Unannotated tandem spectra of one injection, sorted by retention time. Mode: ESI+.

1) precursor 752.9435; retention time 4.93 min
mz,intensity
70.066,6
129.105,4
136.076,4
183.150,7
195.116,5
263.138,63
264.134,6
308.199,7
360.194,100
361.196,27
362.192,9
391.241,4
409.241,4
459.255,5
524.319,4
638.349,4
751.437,10

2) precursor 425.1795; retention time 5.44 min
mz,intensity
130.998,2
149.011,4
167.020,3
425.179,100

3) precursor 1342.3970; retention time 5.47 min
mz,intensity
227.103,29
300.192,9
326.171,29
409.245,10
455.262,12
475.223,100
476.223,24
583.323,60
584.326,20
603.281,10
638.351,24
707.376,11
968.526,11
1032.609,23
1033.614,14
1057.540,37
1058.543,24
1071.589,9

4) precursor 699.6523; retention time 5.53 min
mz,intensity
136.076,7
353.233,5
369.196,19
370.201,5
387.208,100
388.204,25
389.206,5
405.216,7

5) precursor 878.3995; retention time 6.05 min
mz,intensity
308.126,100
309.128,16
310.136,3
326.136,12
327.139,3
593.262,3

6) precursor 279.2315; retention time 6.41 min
mz,intensity
86.095,26
104.109,19
124.999,84
131.045,23
136.933,13
146.997,13
149.014,13
154.940,27
162.946,15
165.008,13
172.953,25
180.959,15
181.029,12
184.073,100
189.055,67
198.969,20
216.978,32
240.099,35

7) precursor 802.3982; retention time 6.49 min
mz,intensity
104.107,49
184.072,16
220.036,5
337.273,34
338.278,7
481.233,76
482.239,20
501.322,5
518.328,19
519.323,9
538.290,8
540.307,100
541.310,29
542.313,8
556.304,44
557.309,14
562.291,5
675.336,7

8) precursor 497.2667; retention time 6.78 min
mz,intensity
120.964,13
136.932,5
184.073,13
195.004,14
337.204,9
337.275,36
377.268,10
439.226,13
455.187,5
457.232,100
458.233,7
473.197,56
474.204,11

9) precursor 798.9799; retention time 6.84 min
mz,intensity
86.097,8
104.107,100
184.074,8
337.277,7
483.250,48
484.251,10
502.324,15
506.736,6
509.778,18
510.275,6
520.340,18
521.341,6
539.313,27
539.817,26
540.315,15
542.321,53
543.327,19
798.980,19

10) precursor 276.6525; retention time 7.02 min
mz,intensity
95.088,12
104.106,49
112.991,18
124.999,31
131.000,27
131.050,34
136.928,24
149.014,19
154.942,13
167.043,12
172.951,16
180.958,22
184.073,100
189.056,67
198.966,26
210.970,12
216.977,25
228.974,13

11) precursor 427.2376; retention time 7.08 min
mz,intensity
132.100,3
181.025,4
184.071,10
240.099,17
317.185,11
335.190,100
336.191,16
337.202,5
339.226,12
340.228,4
353.200,79
354.203,18
355.180,3
357.231,6

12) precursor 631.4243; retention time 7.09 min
mz,intensity
317.180,16
318.181,3
335.190,96
336.193,20
337.108,3
337.197,5
353.200,100
354.203,20
355.202,5
595.405,3
596.405,2

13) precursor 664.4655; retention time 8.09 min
mz,intensity
291.226,5
622.029,78
623.029,5
664.471,100

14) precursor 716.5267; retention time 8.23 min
mz,intensity
282.281,10
283.284,3
306.279,100
307.283,27
313.275,8
314.282,2
577.521,22
578.522,8
601.519,2

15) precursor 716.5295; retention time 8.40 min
mz,intensity
89.059,3
133.085,6
177.112,4
282.280,7
306.279,100
307.284,20
313.267,4
503.309,5
577.518,21
578.528,9

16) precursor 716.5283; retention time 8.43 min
mz,intensity
133.086,2
177.108,2
282.277,7
306.280,100
307.282,20
308.289,3
313.274,6
577.520,25
578.520,7

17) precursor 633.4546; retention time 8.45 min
mz,intensity
633.362,4
633.456,100

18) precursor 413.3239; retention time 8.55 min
mz,intensity
163.018,3
217.105,3
319.198,5
337.204,21
338.209,5
339.215,5
355.218,4
357.229,3
413.325,100

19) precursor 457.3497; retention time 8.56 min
mz,intensity
86.096,5
337.198,15
339.219,6
457.352,100

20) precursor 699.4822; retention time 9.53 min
mz,intensity
161.131,5
184.071,7
263.235,15
265.252,7
337.277,10
339.288,7
599.502,25
600.513,12
601.519,43
602.525,24
603.529,7
696.464,8
699.476,100

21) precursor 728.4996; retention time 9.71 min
mz,intensity
175.131,6
184.072,67
313.269,4
337.273,5
447.297,5
728.499,100

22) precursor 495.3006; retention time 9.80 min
mz,intensity
184.072,17
270.319,16
492.547,10
495.301,100

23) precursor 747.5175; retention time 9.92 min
mz,intensity
123.116,5
137.130,5
184.073,75
185.075,4
239.236,7
263.238,8
308.294,4
313.275,7
337.274,10
339.282,4
575.504,100
576.507,45
577.504,7
603.533,43
604.539,25
605.550,35
606.554,13
607.557,4

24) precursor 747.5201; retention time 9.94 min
mz,intensity
95.085,6
109.101,5
123.116,5
184.073,80
185.076,7
239.236,7
263.233,6
307.287,6
308.296,5
313.272,10
337.272,10
575.503,100
576.506,45
577.506,12
603.533,41
604.538,23
605.549,33
606.557,16

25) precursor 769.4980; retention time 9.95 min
mz,intensity
164.011,3
176.995,3
184.073,33
195.003,100
196.004,4
337.275,4
575.434,3
575.502,22
576.509,6
577.506,5
597.491,8
598.489,4
599.500,2
625.518,3
627.530,4
629.552,8
630.554,3
769.497,31

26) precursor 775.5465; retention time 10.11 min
mz,intensity
115.076,9
117.088,8
175.133,10
184.073,100
186.123,8
195.005,9
233.177,7
339.294,6
389.253,18
447.297,9
505.337,7
563.379,14
575.499,6
601.521,17
621.418,6
737.510,7
772.521,7
772.596,6

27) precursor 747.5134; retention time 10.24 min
mz,intensity
95.084,2
109.100,4
123.118,4
137.131,4
151.149,3
184.075,33
239.237,5
263.237,5
313.276,8
314.281,4
337.276,12
575.504,100
576.508,37
577.512,5
603.534,13
604.537,9
605.550,31
606.554,8

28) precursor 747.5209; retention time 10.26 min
mz,intensity
123.114,3
135.117,4
163.150,3
184.074,30
185.077,3
239.239,5
263.240,7
313.275,7
319.261,3
337.271,11
575.505,100
576.507,35
577.510,7
578.514,3
603.533,19
604.541,10
605.550,21
606.552,9

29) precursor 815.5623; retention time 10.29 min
mz,intensity
81.070,2
175.132,3
184.074,36
233.179,2
298.269,2
331.214,2
337.096,2
389.252,5
447.290,3
505.337,4
563.375,3
622.423,3
679.463,3
815.560,100

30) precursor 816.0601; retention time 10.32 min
mz,intensity
157.100,3
175.133,4
184.073,28
185.077,4
186.121,3
447.295,4
503.319,2
505.333,3
563.382,4
564.374,2
621.425,3
647.569,2
679.468,2
814.552,18
816.061,100

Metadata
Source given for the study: food metagenome
MS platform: maXis
Preparation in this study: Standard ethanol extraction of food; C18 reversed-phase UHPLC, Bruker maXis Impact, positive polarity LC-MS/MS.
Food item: Kaes Spaetzle (Austrian Mac and Cheese)
Extract: ethanol
Method: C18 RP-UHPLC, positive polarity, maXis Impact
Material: food
Study: GFOP - Food - Plate9 complex
Accession: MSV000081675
